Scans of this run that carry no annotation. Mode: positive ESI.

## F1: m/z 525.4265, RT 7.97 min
153.0038,1
155.0188,2
171.0141,11
271.1289,9
439.3172,9
507.4164,92
509.3952,14
525.4268,100

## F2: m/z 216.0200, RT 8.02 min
111.0553,2
148.9772,10
160.9772,6
162.9929,11
174.9918,2
193.0034,100
216.0196,14

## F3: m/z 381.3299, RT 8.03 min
95.0159,1
113.0164,1
129.0479,14
131.0273,2
145.0429,19
147.0222,1
345.2715,1
347.2885,3
363.3192,7
365.2986,4
381.3300,100

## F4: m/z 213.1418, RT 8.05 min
113.0166,1
129.0479,16
131.0272,4
144.9820,2
145.0429,25
147.0221,2
148.9773,25
162.9928,100
179.1001,5
186.0089,4
190.0122,1
195.1313,14
197.1105,7
213.1419,66

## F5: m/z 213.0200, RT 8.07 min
129.0479,3
130.9668,1
144.9817,2
145.0429,4
148.9773,25
162.9928,100
186.0088,4
195.1313,2
197.1105,1
213.0197,55

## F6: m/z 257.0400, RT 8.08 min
84.9598,2
113.9638,2
116.9718,1
144.9822,2
148.9774,9
150.9757,2
155.9745,2
162.9929,100
174.8998,6
174.9928,4
177.9350,2
186.0088,5
189.0077,2
192.9107,37
193.0035,65
195.9445,5
207.0183,5
207.0377,11
210.9216,28
210.9626,1
213.0195,22
214.0404,4
215.9255,2
215.9967,1
216.0192,4
225.0203,9
234.0734,2
251.9351,1

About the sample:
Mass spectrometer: Q Exactive
Method: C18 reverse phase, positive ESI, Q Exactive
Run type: pooled QC
Data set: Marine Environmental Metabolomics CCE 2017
